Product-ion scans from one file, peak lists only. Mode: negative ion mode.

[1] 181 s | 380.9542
(206.0798,69)
(207.0844,7)
(380.9542,100)

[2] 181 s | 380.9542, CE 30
(96.8574,10)
(300.9964,100)

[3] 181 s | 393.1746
(393.1745,100)

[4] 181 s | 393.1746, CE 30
(72.3845,82)
(96.8586,100)

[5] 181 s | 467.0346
(466.0274,6)
(467.0349,100)

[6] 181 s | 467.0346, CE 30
(300.9979,52)
(467.0325,100)

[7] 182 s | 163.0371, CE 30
(119.0474,100)
(163.0370,12)

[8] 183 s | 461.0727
(309.0600,22)
(310.0636,2)
(461.0727,100)

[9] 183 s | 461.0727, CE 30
(285.0383,100)
(461.0712,13)

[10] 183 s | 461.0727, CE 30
(96.8563,23)
(96.8630,49)
(270.0148,34)
(298.0063,32)
(299.0174,29)
(461.0708,100)

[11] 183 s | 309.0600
(295.0436,18)
(296.0468,2)
(309.0600,100)

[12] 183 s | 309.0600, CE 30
(72.3908,15)
(96.8589,30)
(129.0162,38)
(147.0266,100)

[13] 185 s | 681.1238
(159.0271,18)
(323.0764,100)
(324.0785,16)

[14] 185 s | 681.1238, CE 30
(72.5880,35)
(96.8624,40)
(300.0250,100)

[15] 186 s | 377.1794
(307.1373,78)
(308.1394,11)
(377.1794,100)

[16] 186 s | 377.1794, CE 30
(72.4881,67)
(96.8595,100)

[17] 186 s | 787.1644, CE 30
(96.8604,100)
(159.0273,32)

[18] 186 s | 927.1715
(927.1715,100)

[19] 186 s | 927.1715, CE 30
(72.3924,46)
(96.8620,100)
(463.0872,64)

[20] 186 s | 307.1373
(307.1373,100)

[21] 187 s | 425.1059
(377.1794,57)
(378.1811,10)
(425.1058,100)

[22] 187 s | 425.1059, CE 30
(96.8577,100)
(233.0798,59)
(291.0833,56)
(381.1165,50)
(425.1043,99)

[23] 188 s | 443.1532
(279.0490,100)
(280.0521,13)
(443.1532,63)

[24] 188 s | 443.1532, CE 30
(72.2235,90)
(96.8623,100)
(443.1516,44)

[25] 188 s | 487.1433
(279.0490,100)
(280.0521,13)
(487.1434,86)

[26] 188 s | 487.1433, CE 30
(73.1148,82)
(96.8625,100)

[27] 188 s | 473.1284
(163.0368,37)
(279.0490,100)
(280.0521,13)
(473.1286,51)

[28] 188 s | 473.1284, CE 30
(96.8576,100)
(96.8646,42)

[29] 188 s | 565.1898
(565.1909,100)

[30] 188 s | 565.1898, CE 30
(72.4322,71)
(96.8620,100)

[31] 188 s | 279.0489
(163.0368,37)
(164.0404,3)
(167.0318,2)
(279.0490,100)

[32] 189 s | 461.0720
(285.0365,1)
(459.0572,5)
(461.0720,100)

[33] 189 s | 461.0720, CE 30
(96.8583,53)
(285.0397,100)

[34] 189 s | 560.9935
(459.0572,100)
(460.0607,19)
(560.9935,73)

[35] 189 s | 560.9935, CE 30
(72.6736,100)
(96.8566,74)
(96.8634,74)

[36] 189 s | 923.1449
(923.1458,100)

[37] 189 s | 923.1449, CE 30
(72.4340,33)
(96.8617,48)
(285.0385,100)
(461.0731,53)

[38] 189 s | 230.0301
(230.0301,100)

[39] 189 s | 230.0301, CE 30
(96.8597,44)
(142.0130,100)

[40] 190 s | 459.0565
(230.0301,18)
(285.0365,8)
(447.0920,100)
(448.0941,16)
(459.0572,28)

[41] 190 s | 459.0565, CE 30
(255.0270,100)
(283.0230,90)

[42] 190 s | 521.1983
(447.0920,100)
(448.0941,16)
(521.1990,21)

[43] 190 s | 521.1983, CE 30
(96.8587,29)
(329.1374,100)

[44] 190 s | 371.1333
(371.1334,100)

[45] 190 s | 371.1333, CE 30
(96.8622,18)
(165.0887,87)
(191.0692,12)
(371.1321,100)

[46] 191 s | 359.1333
(270.9904,7)
(271.9928,1)
(359.1333,100)

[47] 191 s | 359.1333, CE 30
(96.8615,67)
(151.0732,100)

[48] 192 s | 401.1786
(401.1785,100)

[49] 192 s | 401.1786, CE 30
(401.1810,100)

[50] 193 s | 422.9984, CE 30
(72.9037,87)
(214.9629,100)

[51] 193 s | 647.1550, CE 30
(72.4967,38)
(72.5007,38)
(96.8588,100)

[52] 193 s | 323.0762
(159.0271,11)
(177.0380,22)
(323.0766,100)

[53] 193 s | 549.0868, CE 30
(96.8576,65)
(96.8644,33)
(300.0254,100)
(301.0343,33)
(505.0973,70)

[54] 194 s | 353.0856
(317.0288,100)
(318.0323,11)
(353.0857,17)

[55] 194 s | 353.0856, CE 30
(72.1976,41)
(96.8601,90)
(159.0271,100)

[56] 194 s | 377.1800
(377.1799,100)

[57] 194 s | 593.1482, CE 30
(285.0385,100)
(593.1509,82)

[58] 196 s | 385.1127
(171.0629,5)
(385.1128,100)

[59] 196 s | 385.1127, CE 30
(96.8604,40)
(123.0421,32)
(149.0948,13)
(193.0845,62)
(233.0799,24)
(251.0895,46)
(341.1215,100)

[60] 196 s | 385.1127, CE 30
(96.8601,31)
(123.0422,42)
(193.0842,56)
(233.0804,21)
(251.0908,44)
(341.1209,100)

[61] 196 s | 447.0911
(447.0916,100)

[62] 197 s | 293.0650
(289.0698,2)
(293.0653,100)

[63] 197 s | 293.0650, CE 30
(85.0269,22)
(96.8604,20)
(101.0214,20)
(119.0470,41)
(129.0161,99)
(147.0267,24)
(163.0372,100)

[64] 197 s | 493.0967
(493.0969,100)

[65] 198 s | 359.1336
(313.1275,3)
(314.1298,1)
(319.0807,3)
(323.0753,11)
(324.0791,1)
(343.1017,5)
(344.1048,1)
(349.1038,2)
(351.1002,1)
(359.1336,100)

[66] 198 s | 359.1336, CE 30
(151.0734,100)

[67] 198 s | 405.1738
(405.1740,100)

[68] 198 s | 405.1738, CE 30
(96.8596,100)
(225.1099,55)
(405.1763,52)

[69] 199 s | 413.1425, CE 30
(96.8605,41)
(123.0424,50)
(207.0995,80)
(413.1450,100)

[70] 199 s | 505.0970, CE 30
(505.0959,100)

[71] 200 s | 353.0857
(353.0862,100)

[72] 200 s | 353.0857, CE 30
(159.0270,100)
(177.0374,79)

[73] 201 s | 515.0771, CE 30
(447.0910,100)

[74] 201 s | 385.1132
(321.0597,2)
(341.1223,2)
(385.1133,100)
